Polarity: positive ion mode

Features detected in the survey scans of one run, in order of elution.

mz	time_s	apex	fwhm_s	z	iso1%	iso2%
703.569	995	1.7e1	4	-	-	-
567.561	996	3.8e1	4	-	-	-
633.610	996	3.4e1	6	-	-	-
549.512	996	3.0e1	7	-	-	-
558.503	996	2.1e1	12	-	-	-
584.616	996	1.5e1	3	-	-	-
593.584	996	4.5e1	49	-	-	-
609.601	996	3.9e1	10	-	-	-
484.389	996	2.3e1	5	-	-	-
520.481	996	2.0e1	2	-	-	-
728.698	996	1.8e1	6	-	-	-
582.600	997	4.5e1	8	-	-	-
357.264	997	4.1e1	26	-	-	-
182.197	997	3.9e1	4	-	-	-
587.522	997	2.7e1	3	-	-	-
506.469	997	2.3e1	8	-	-	-
507.469	997	2.2e1	6	-	-	-
544.485	997	1.9e1	6	-	-	-
612.647	997	1.7e1	8	-	-	-
519.458	997	1.6e1	5	-	-	-
541.551	997	1.5e1	4	-	-	-
406.332	998	4.7e1	6	-	-	-
550.530	998	3.9e1	3	-	-	-
579.568	998	3.3e1	12	-	-	-
574.524	998	3.0e1	6	-	-	-
485.380	998	2.8e1	5	-	-	-
716.702	998	2.2e1	5	-	-	-
528.429	998	1.6e1	5	-	-	-
719.536	998	1.6e1	5	-	-	-
648.646	998	4.7e1	6	1	66	-
338.344	998	4.5e1	7	-	-	-
562.530	998	3.8e1	9	-	-	-
615.551	998	3.7e1	5	-	-	-
617.587	998	3.7e1	9	-	-	-
385.298	998	3.3e1	12	-	-	-
129.992	998	2.3e1	4	-	-	-
521.486	998	2.0e1	5	-	-	-
604.584	999	5.1e1	5	-	-	-
632.616	999	4.7e1	6	-	-	-
607.593	999	4.6e1	7	-	-	-
565.543	999	3.3e1	4	-	-	-
691.689	999	2.1e1	4	-	-	-
638.554	999	1.9e1	4	-	-	-
136.027	999	1.5e1	6	-	-	-
635.629	999	3.3e1	4	-	-	-
520.490	999	2.7e1	2	-	-	-
583.606	999	2.5e1	6	-	-	-
498.513	999	1.9e1	5	-	-	-
505.451	999	1.8e1	5	-	-	-
585.512	999	1.7e1	5	-	-	-
495.460	999	1.2e1	4	-	-	-
725.583	999	9.1e0	5	-	-	-
623.616	1000	3.5e1	7	-	-	-
436.339	1000	3.1e1	4	-	-	-
621.622	1000	3.0e1	2	-	-	-
631.596	1000	2.9e1	4	-	-	-
570.586	1000	2.9e1	10	-	-	-
422.330	1000	2.7e1	5	-	-	-
599.527	1000	2.0e1	4	-	-	-
704.712	1000	1.8e1	4	-	-	-
613.530	1000	1.8e1	5	-	-	-
335.278	1000	1.4e1	6	-	-	-
105.956	1000	1.1e1	3	-	-	-
927.256	1000	9.1e0	4	-	-	-
554.561	1000	4.5e1	4	-	-	-
624.635	1000	4.2e1	6	-	-	-
261.147	1000	3.4e1	4	-	-	-
581.577	1000	3.2e1	6	-	-	-
551.527	1000	2.8e1	3	-	-	-
641.597	1000	2.1e1	9	-	-	-
675.655	1000	1.8e1	5	-	-	-
167.036	1001	4.5e1	6	-	-	-
359.247	1001	1.3e1	5	-	-	-
358.266	1001	8.1e0	5	-	-	-
784.593	1001	2.9e1	3	-	-	-
103.959	1001	2.6e1	21	-	-	-
715.679	1001	1.5e1	3	-	-	-
182.193	1002	4.3e1	11	-	-	-
508.484	1002	2.4e1	4	-	-	-
555.568	1002	2.3e1	7	-	-	-
473.352	1002	1.9e1	10	-	-	-
541.549	1002	1.1e1	3	-	-	-
674.662	1002	4.2e1	12	-	-	-
621.600	1002	3.9e1	3	-	-	-
638.664	1002	3.9e1	11	-	-	-
357.262	1002	3.6e1	3	-	-	-
629.572	1002	3.2e1	13	-	-	-
542.564	1002	1.9e1	4	-	-	-
569.579	1002	1.9e1	7	-	-	-
653.672	1002	1.7e1	7	-	-	-
574.538	1003	3.0e1	5	-	-	-
686.646	1003	2.6e1	5	-	-	-
273.165	1003	2.2e1	7	-	-	-
582.588	1003	4.5e1	6	-	-	-
524.514	1003	3.6e1	5	-	-	-
560.516	1003	3.1e1	4	-	-	-
546.497	1003	3.0e1	10	-	-	-
561.510	1003	2.9e1	8	-	-	-
690.684	1003	2.9e1	3	-	-	-
703.575	1003	2.5e1	3	-	-	-
